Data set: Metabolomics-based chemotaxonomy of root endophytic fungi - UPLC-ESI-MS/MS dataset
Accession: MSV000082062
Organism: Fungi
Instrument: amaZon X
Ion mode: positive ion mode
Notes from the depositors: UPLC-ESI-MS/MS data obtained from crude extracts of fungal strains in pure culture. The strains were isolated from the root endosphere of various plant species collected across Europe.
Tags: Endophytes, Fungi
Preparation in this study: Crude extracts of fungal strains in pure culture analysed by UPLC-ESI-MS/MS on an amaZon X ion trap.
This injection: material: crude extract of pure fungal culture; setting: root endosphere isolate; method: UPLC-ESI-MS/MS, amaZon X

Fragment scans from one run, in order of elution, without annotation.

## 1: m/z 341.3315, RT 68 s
325.2156 263
323.0536 298
322.0380 612
312.1592 401
296.0950 309
287.0537 375
286.2349 480
282.2526 440
281.0890 999
279.9856 373
265.1539 295
221.1470 277
123.1068 521
111.0790 445

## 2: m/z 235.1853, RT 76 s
217.0586 344
207.0272 331
203.0688 459
193.0399 242
191.0965 999
189.0838 801
185.0735 485
179.0916 189
176.0715 389
175.0164 530
161.0084 147
159.0790 745
157.0928 337
147.0584 234

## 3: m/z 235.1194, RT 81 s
217.0614 294
207.0791 290
203.0284 626
193.0269 400
191.1096 910
189.0464 741
185.0151 362
176.0323 314
175.1078 645
165.0172 205
161.0634 205
159.0760 999
157.1133 372
147.1115 323

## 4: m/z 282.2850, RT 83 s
265.1998 999
263.2567 526
262.9987 179
249.0159 184
247.1964 821
245.2133 145
205.0494 340
191.2386 175
180.0073 147
177.0550 193
163.1010 268
149.1142 220
123.1031 146
121.1442 268

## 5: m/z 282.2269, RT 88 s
266.1879 187
265.2022 999
264.1187 109
263.1489 587
249.0323 288
247.2048 901
245.2024 143
221.0786 160
205.0837 227
177.1481 111
165.1660 120
163.1330 238
149.1140 180
135.0886 242

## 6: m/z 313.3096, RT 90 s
296.0970 276
293.9746 406
275.2951 329
269.8258 312
263.1648 280
257.1369 646
239.2099 357
223.8756 322
149.0966 330
138.9937 272
137.0764 448
125.0525 408
123.0686 470
109.0747 999

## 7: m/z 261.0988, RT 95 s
243.9783 103
243.1435 65
242.2810 52
241.1172 60
233.0492 592
231.2021 39
217.9681 51
215.9901 53
215.0481 64
205.0844 44
197.1367 89
184.1168 46
147.0303 75
136.0705 999

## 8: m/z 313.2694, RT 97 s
296.2526 331
296.0549 541
295.0497 743
294.2144 308
293.0614 416
280.0736 378
269.8566 439
257.1597 999
251.0179 272
237.2160 402
219.0452 550
150.0828 308
123.0945 329
109.0833 444

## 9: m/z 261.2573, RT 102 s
244.0270 153
243.1627 272
241.0070 182
233.0279 632
224.8974 103
221.0240 92
215.0352 95
209.0530 106
197.1764 132
188.2176 119
147.0071 238
140.0844 107
136.0052 999
119.0251 105

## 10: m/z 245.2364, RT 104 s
229.0302 118
227.1232 198
226.0265 151
225.8045 158
225.0174 207
224.2227 108
217.0488 999
200.0624 107
199.0423 273
184.9765 113
167.0312 223
157.0219 174
149.0532 150
120.0443 939

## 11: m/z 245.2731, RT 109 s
228.9045 142
228.0462 110
226.0150 114
217.0897 999
215.0262 147
196.9624 78
185.0316 551
184.0252 168
171.1156 81
167.1051 280
161.0573 253
154.0843 78
120.0398 934
112.1469 78

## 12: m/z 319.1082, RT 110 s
302.1972 300
301.0297 999
299.9615 105
299.2582 394
298.9517 109
284.0972 156
283.0600 957
267.0212 230
257.0734 145
248.9954 114
230.9772 302
217.0329 120
175.1351 146
137.0344 95

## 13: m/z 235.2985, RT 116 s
217.0880 330
207.1750 299
203.0239 688
193.0453 180
191.0998 999
189.9173 188
189.0587 887
185.0728 627
176.0417 484
175.0560 444
159.0529 826
157.1011 305
147.0802 390
131.0340 264

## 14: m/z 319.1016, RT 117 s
302.1105 181
301.0595 999
300.1400 202
299.1961 270
284.0961 107
283.0872 874
257.0742 84
255.0335 169
248.9611 109
232.0204 76
231.0144 360
219.0358 95
217.0255 80
214.9575 66

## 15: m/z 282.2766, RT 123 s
265.1942 652
264.2048 121
263.1884 368
249.0385 294
248.2483 274
247.2017 999
245.1228 139
219.9909 123
205.0423 238
191.1607 131
177.1849 119
165.1312 120
149.1399 215
109.1442 125

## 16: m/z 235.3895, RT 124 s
217.0473 269
207.1163 206
203.0374 539
193.0432 203
191.1354 833
189.0914 739
185.0930 297
176.0626 448
175.0710 637
159.0846 999
157.0481 235
147.0694 213
143.9866 174
131.0554 319

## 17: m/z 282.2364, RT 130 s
265.2212 989
263.1346 583
249.0107 176
248.1771 126
247.2160 999
245.2082 193
220.0187 176
205.0552 219
179.9961 133
177.1678 181
165.1994 133
163.1794 121
149.0624 173
135.0412 183

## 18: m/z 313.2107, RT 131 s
310.9139 380
297.2118 363
296.1695 734
295.0283 372
294.2099 523
293.2228 506
293.0486 440
265.8044 430
257.2294 578
255.0549 283
237.2664 387
123.0777 695
109.0767 999
103.1036 442

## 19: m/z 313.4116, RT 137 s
310.7433 458
296.2182 557
295.0466 447
294.2499 467
257.2624 666
256.9981 546
253.9739 590
229.0843 574
208.9929 400
151.8036 548
145.1781 470
136.9912 463
123.1469 448
109.0868 999

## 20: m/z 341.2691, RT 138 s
323.0482 350
322.1406 297
312.6782 279
312.1168 661
309.0685 330
285.0530 249
283.2698 325
282.1673 999
281.6974 385
280.9749 480
247.1857 350
245.9280 376
149.0842 297
137.1808 318

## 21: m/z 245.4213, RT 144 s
235.9906 239
226.9816 456
226.2025 169
223.1786 140
217.0881 997
208.0529 238
198.9906 185
189.2356 372
185.0779 627
167.0540 213
147.8969 280
147.1251 485
145.0034 135
120.0608 999

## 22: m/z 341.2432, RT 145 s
323.9225 228
323.1557 234
322.9640 299
322.2896 424
312.1163 295
295.0410 231
285.3266 446
282.2147 767
281.0867 999
267.2015 326
255.8912 229
248.1729 466
111.1097 239
109.1443 504

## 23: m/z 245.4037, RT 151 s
228.9518 175
227.0524 172
225.9568 103
217.0601 886
208.9281 178
200.0327 177
199.7708 234
197.1158 141
184.0688 96
167.0527 133
153.0217 124
133.0767 90
120.0802 999
117.9732 150

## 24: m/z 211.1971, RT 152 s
194.0215 192
191.8334 148
191.0586 517
190.8695 274
183.0069 999
181.1451 179
179.1782 735
174.9577 100
167.1781 620
163.0513 98
151.0548 203
147.0532 366
146.1430 359
131.0128 98

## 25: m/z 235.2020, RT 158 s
217.0001 425
207.1006 664
203.0557 835
193.1562 259
191.1073 999
189.1043 660
185.0364 629
176.1028 542
175.0849 719
161.0614 292
159.0550 839
157.0638 260
147.0926 292
131.0886 210

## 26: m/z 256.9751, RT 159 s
254.8041 149
239.2027 195
238.0474 253
237.1050 481
236.8578 234
236.0384 468
235.7952 190
220.1201 276
219.1529 478
216.1158 172
214.0525 478
213.1092 999
210.9624 229
116.0567 203

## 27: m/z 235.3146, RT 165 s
216.9918 288
207.1211 249
203.0858 536
193.1312 161
191.0935 668
189.1275 909
185.0340 480
176.1152 406
175.0673 446
159.0825 999
157.0275 318
147.1292 391
139.0583 137
131.0607 156

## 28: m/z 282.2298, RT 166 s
265.1611 880
263.2086 227
249.0199 100
248.2046 113
247.1996 999
245.1404 145
221.9298 112
204.9990 121
177.0880 122
165.0866 150
163.0990 195
149.0600 147
134.9426 101
109.0738 156

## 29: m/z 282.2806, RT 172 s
265.2105 828
264.1981 234
263.1390 431
249.0423 136
247.2092 999
245.2445 207
226.0125 147
205.0975 232
180.9945 149
177.0905 316
163.1705 155
149.0825 165
135.1321 155
109.0939 150

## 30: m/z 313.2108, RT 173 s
310.0178 515
305.0844 435
295.6974 466
294.3161 533
293.8936 920
281.0184 588
266.0861 496
260.8310 498
257.2407 999
257.0495 503
238.8375 516
172.1113 511
123.1210 637
109.1339 819

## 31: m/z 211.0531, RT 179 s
195.8651 328
193.0754 331
191.8318 322
191.0826 581
183.1291 253
182.1468 748
181.0931 999
175.1779 378
165.0935 241
152.9595 290
151.1414 303
150.9837 761
147.0809 352
123.0475 231

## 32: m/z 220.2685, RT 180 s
206.1558 87
205.8965 141
205.0459 346
203.0844 300
202.1210 999
192.0212 125
187.9280 232
176.9903 90
163.0533 234
161.1528 649
140.8968 254
134.9594 105
131.0172 152
110.1402 504

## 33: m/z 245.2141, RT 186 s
228.9481 238
228.0213 113
225.0796 248
217.0325 434
215.0383 301
212.0532 106
203.9155 154
200.0243 147
197.0532 90
186.2052 139
185.0787 329
170.1156 120
120.0809 999
111.0849 118

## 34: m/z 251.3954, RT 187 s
237.9010 612
236.0074 559
233.0647 842
232.0296 609
229.9574 818
228.7655 393
227.9139 505
224.9116 445
222.0759 999
208.9535 585
206.8961 377
204.9593 396
189.1360 450
181.0578 316

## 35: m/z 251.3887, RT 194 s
236.0409 525
233.9844 569
233.0247 999
232.2476 473
232.0627 687
222.2055 327
219.9929 349
209.1252 967
207.0194 703
206.0082 569
190.8968 474
149.9280 367
138.9954 334
127.0843 662

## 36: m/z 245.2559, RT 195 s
228.8465 80
228.0296 58
226.9541 176
226.0564 50
225.0348 198
217.1178 393
214.9749 71
186.1469 116
179.0103 48
172.9185 86
168.9286 90
158.9812 57
120.0865 999
117.0843 51

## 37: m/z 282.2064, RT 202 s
265.2126 833
263.1458 444
248.9928 404
248.2254 205
247.2195 999
245.2248 308
220.9998 178
220.0479 136
205.0592 354
177.1881 141
163.1665 304
149.1431 235
111.0256 171
109.1467 163

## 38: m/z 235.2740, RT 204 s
219.0508 128
217.0090 231
206.9889 197
203.0624 676
193.1020 190
191.1136 999
189.1108 753
185.0493 492
176.1940 196
175.1023 382
161.1586 136
159.0749 866
157.1237 292
147.0598 271

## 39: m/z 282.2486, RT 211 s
265.2155 732
264.1324 130
263.1472 410
249.0165 291
247.2164 999
245.1184 155
221.0454 119
205.0927 162
191.2075 157
179.9940 235
177.0625 159
163.0932 138
149.1242 373
137.0981 126

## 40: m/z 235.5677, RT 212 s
217.0099 415
207.0910 440
202.9952 450
191.1808 539
189.9301 234
189.0876 999
185.0908 332
176.1060 582
175.1108 341
159.0865 929
157.0846 529
147.1156 262
131.0539 380
105.0348 181

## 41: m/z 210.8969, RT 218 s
210.8976 322
194.9818 417
192.9807 353
191.0654 999
185.9279 402
181.1469 317
174.9098 716
174.0219 510
167.0218 282
166.0531 962
165.0438 388
155.0844 541
151.1468 413
149.0531 633

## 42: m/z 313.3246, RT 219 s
295.9600 685
295.2023 669
294.0856 999
291.3082 703
261.7734 527
257.2691 691
257.0856 638
254.0252 941
252.1006 800
218.9482 461
215.0348 516
124.0571 896
123.1099 488
109.1487 453

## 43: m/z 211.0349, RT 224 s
194.0431 195
193.0068 172
191.2352 153
183.1329 999
180.9906 115
168.9904 168
164.8665 127
155.1228 114
149.0555 97
139.0611 140
138.0645 433
136.8970 88
135.0727 216
123.0845 244

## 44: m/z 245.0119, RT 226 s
233.0219 164
227.0845 192
225.9730 324
225.0425 244
219.8973 138
217.0749 880
216.0754 124
185.1060 999
183.0787 251
167.0441 749
165.1146 97
142.0985 197
121.0532 93
120.0250 894

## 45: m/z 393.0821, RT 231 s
375.9757 396
375.1192 524
366.1537 184
361.0949 276
301.0316 219
300.0491 999
269.0725 145
268.1444 705
267.1721 148
227.0215 142
216.0306 313
173.0897 159
157.0772 139
148.9980 316

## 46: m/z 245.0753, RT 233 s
226.9556 158
226.0570 293
225.0479 452
217.1010 650
216.0883 145
215.1416 238
200.1177 173
197.1783 127
186.2087 147
185.0337 170
181.0385 270
172.1424 150
152.9835 154
120.1212 999

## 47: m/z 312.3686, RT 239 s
294.0616 43
206.0501 61
188.9832 53
188.0151 799
178.0041 66
177.0226 999
174.9450 31
146.0383 101
145.0469 758
117.1036 41

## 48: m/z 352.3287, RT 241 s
348.9028 162
338.9606 160
335.3869 292
335.0242 999
334.0809 938
333.0522 328
332.8361 310
322.9579 338
320.0794 162
316.0289 175
315.2044 223
307.1044 514
289.0316 360
223.1352 192

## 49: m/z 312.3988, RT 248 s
295.0824 354
294.0414 443
293.1998 183
292.9116 263
290.0221 164
288.9736 252
276.3346 160
253.1168 194
225.2577 185
207.0444 197
188.0084 999
177.0157 897
145.0478 593
123.1380 207

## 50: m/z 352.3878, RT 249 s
336.8300 203
335.9130 115
335.1354 307
334.0883 513
333.0274 999
331.9907 121
317.1017 168
315.9681 139
314.9749 170
311.9598 257
307.0061 287
306.0495 201
293.0449 153
291.9769 179

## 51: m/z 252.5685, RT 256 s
235.0302 132
234.0632 154
233.0130 999
209.0727 51
208.0121 64
206.9983 493
193.0296 44
179.0227 48

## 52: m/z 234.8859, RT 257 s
216.1095 87
215.0190 394
205.0180 59
203.0497 49
196.9646 58
193.0264 59
191.9696 117
191.0583 999
189.0877 82
187.0168 88
185.0397 64
175.1040 76
161.0320 80
159.1239 71

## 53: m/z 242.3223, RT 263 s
224.1526 999
223.0807 387
214.0530 99
181.1081 160
163.0383 165
154.1208 616
140.0806 364
136.1686 176
135.0271 101
124.9665 123
123.1230 133
121.1149 341
109.0398 96
107.0735 144

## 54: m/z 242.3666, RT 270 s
224.0984 999
223.0616 734
205.2135 196
205.0096 459
154.1726 266
154.0605 621
153.1468 213
140.0713 287
137.1156 360
135.1051 241
125.0531 339
121.0862 247
109.0223 281
107.0494 737

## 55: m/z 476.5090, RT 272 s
461.7704 48
461.2017 81
460.1243 139
459.9048 84
459.1861 999
458.0440 130
457.0835 124
437.9938 48
431.1508 63
422.9547 59
418.9020 100
417.9664 57
378.9365 72
377.9080 80

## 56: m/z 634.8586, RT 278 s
617.9300 245
617.2138 132
616.9148 114
616.2293 138
615.9907 118
599.8004 129
597.0226 120
572.9529 167
485.9973 141
422.1721 184
409.1994 357
330.0572 165
329.0085 999
311.0388 404

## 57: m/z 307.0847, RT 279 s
290.0459 112
289.0206 999
288.0390 61
287.0441 72
279.0681 81
277.0031 60
275.1031 58
270.9750 57
262.0302 62
261.0055 394
245.0470 142
242.9822 230
219.0267 173
217.0330 99

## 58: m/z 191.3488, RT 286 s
173.1300 322
163.0215 308
160.9983 561
149.0185 133
147.1781 999
135.0527 257

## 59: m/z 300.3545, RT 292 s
282.1375 239
268.1365 42
240.1310 58
225.2390 31
224.1559 208
185.1102 44
184.0831 999
167.1018 75
166.1291 84
140.0696 35
136.0266 37
123.1026 84
109.9949 37

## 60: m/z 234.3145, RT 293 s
218.8655 121
217.0445 232
214.8967 61
204.9932 205
190.9664 999
162.8968 91
125.0226 83

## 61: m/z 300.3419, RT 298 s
282.1938 226
268.1651 81
266.1401 46
240.2142 165
239.0584 37
238.1348 68
224.1542 191
184.0725 999
167.1289 54
166.0995 69
157.1154 47
154.0841 37
140.0599 52
123.0456 99

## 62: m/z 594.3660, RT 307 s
577.9695 177
577.0660 629
576.0854 872
574.9909 999
559.0320 176
557.0542 204
549.9172 170
534.0165 225
533.0641 175
531.1943 226
513.9946 344
377.9109 216
235.0740 208
234.0560 166

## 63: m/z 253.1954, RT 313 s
235.1438 78
233.0379 88
224.0337 70
223.0750 999
207.0677 41
205.0921 44
189.0349 39
181.0664 618
180.0917 178
168.0369 224
165.0483 81
150.0413 292
137.0187 37

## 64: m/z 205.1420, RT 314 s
187.0269 133
186.8184 299
177.0470 644
175.0121 184
173.0532 107
163.0481 331
161.1751 130
159.1022 999
151.0820 754
147.0699 240
144.0896 218
135.0223 364
121.0722 749
119.0502 167

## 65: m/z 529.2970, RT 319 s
512.0574 80
511.0005 263
501.0077 75
486.9561 49
486.0336 84
485.0621 383
482.9632 54
466.9857 54
323.9516 234
322.9599 999
311.9212 53
310.9445 204
294.9373 86
219.0182 66

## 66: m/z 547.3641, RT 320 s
530.0198 147
529.0286 594
511.0682 50
503.0659 108
501.0584 34
487.0030 33
486.0610 289
485.0728 999
322.9534 80

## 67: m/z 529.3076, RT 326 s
512.0229 147
511.0207 393
501.0683 78
486.0137 106
485.0489 437
483.0561 70
468.0332 102
467.0268 96
323.9573 264
322.9583 999
310.9828 214
294.9472 66
229.1536 85
219.0561 77

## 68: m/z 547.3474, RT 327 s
531.2443 31
531.0209 33
530.0165 316
529.0289 850
527.9329 34
511.9521 53
511.0030 70
503.0691 134
487.0938 55
486.0643 371
485.0894 999
457.1405 34
323.9889 30
322.9518 89

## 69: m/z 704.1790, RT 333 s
686.0851 70
685.0448 66
684.0905 66
584.0273 58
533.0658 47
532.0389 398
531.0466 997
530.0709 410
529.0719 999
528.0675 115
514.0638 41
513.0164 73
511.0002 38
504.0652 38

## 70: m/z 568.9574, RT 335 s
553.1546 193
551.9996 469
551.0107 999
550.0114 409
549.0769 717
538.1102 204
533.0128 266
532.1149 363
525.1284 224
508.9972 284
507.0852 223
311.1076 319
295.0349 641
279.0789 361

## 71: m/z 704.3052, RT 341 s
687.8651 176
686.9730 213
686.2307 151
685.1160 396
667.1294 132
666.8854 352
642.0873 275
569.0536 290
532.0826 213
531.0696 950
530.1379 146
529.0593 999
512.6155 141
337.1160 135

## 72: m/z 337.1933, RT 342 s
320.0677 126
319.0571 813
292.0731 117
291.0551 999
273.0846 45
263.0815 55
251.0848 66

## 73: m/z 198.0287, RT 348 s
178.0789 48
177.1214 358
153.0891 223
151.0888 47
142.0836 70
141.0644 819
139.0419 74
135.0378 174
123.0745 260
121.0888 45
112.0739 77
111.0637 999
107.1135 89
101.0935 311

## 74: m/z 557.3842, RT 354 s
540.0237 63
538.9891 302
530.0009 71
529.0488 197
520.9988 102
515.0596 79
514.0515 316
513.0336 999
511.0494 89
497.0303 78
496.0486 207
495.0670 526
467.0662 110
439.1522 62

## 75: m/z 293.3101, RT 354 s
276.0647 123
275.0237 999
258.0557 180
257.0374 958
239.0428 101

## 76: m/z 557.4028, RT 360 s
541.0162 112
540.0352 179
539.0107 421
529.0400 150
527.1011 65
515.0262 106
514.0498 264
513.0510 999
497.0514 72
496.0378 130
495.0452 476
467.1245 117
451.1059 64
338.9993 261

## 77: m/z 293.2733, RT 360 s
276.0626 138
275.0389 903
258.0528 129
257.0453 999
247.0462 118
239.0064 46
231.0963 62
229.0807 78
219.0875 31
203.0829 31

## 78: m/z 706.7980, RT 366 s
562.3264 83
561.3129 410
560.3445 999
399.3356 115
398.3376 281
380.3067 32

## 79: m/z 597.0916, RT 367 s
580.9691 288
579.9791 343
579.0039 678
535.0544 312
492.0618 132
491.0587 348
452.5101 243
452.0446 592
451.5436 186
311.0123 506
308.9720 999
289.0278 155
271.0212 146
245.0139 294

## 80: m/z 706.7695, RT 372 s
647.9930 81
562.3345 80
561.3268 590
560.3258 999
532.0470 47
399.3584 119
398.2756 414
380.3089 30

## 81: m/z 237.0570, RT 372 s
219.0835 350
217.1647 999
207.8040 190
193.1474 186
192.9371 173
191.1060 252
189.2388 173
189.0713 227
185.1021 175
176.0130 360
175.0422 416
162.9589 210
159.1315 195
146.9908 179

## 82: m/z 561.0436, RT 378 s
544.0157 298
542.9962 999
524.9629 153
515.9799 216
515.0206 555
501.0493 99
498.9987 352
497.9898 112
497.0746 401
481.0800 109
471.0371 268
453.0000 186
326.0086 100
324.9566 481

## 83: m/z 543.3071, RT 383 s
527.0121 66
525.9825 243
525.0042 999
515.0371 75
506.9966 152
501.0744 45
499.0227 100
498.0317 59
497.0028 211
481.0413 93
470.0471 64
469.0242 214
325.9654 45
324.9702 368

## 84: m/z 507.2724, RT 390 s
490.0598 32
489.0143 57
466.9979 54
465.9984 180
465.0140 657
463.0859 33
424.0440 180
423.0461 719
399.0966 33
398.0488 236
397.0435 999

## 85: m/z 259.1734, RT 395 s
241.0112 220
240.1158 280
239.1302 485
238.8967 350
217.0328 343
197.0531 218
191.0899 999
189.0841 276
186.9484 570
185.0243 422
184.2318 352
169.0530 394
157.0825 276
131.1760 209

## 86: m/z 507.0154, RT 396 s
505.0796 83
488.9973 230
465.9593 91
465.0285 888
464.0404 172
463.0570 911
460.9830 117
424.0822 314
423.0179 811
398.0255 303
397.0382 999
273.9861 98
273.0036 382
217.0412 97

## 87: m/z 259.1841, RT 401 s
241.0893 999
217.0218 225
212.9550 343
208.0515 116
201.0531 228
190.9512 894
188.9267 108
187.0839 265
145.0519 137
132.0688 216

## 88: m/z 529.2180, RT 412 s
513.0526 132
512.0309 178
511.0207 439
500.9879 236
485.0782 57
323.9361 111
322.9440 931
285.9160 66
284.9694 336
246.0289 180
244.9784 999
207.0258 181
202.9876 243
175.0225 271

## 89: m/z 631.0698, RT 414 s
614.9839 60
613.9908 280
613.0016 999
612.0587 241
611.1393 75
600.0347 88
598.9904 105
597.9664 56
597.0784 47
595.1237 47
587.9578 43
585.4906 35
570.9106 132
569.9324 470

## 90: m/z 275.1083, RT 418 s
259.9108 301
257.9439 153
256.9767 999
255.0301 178
250.8968 117
246.8754 146
242.9777 156
230.8655 80
228.9641 334
220.9591 108
216.9328 192
206.0219 69
204.9521 88
190.9370 75

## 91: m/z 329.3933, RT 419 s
312.1076 219
311.1160 999
294.1376 87
293.1398 468
273.0709 128
269.1302 136
255.0731 108
251.1105 94
247.1034 111
199.0610 84
189.1409 190
187.1478 173
159.0470 76
147.0883 100
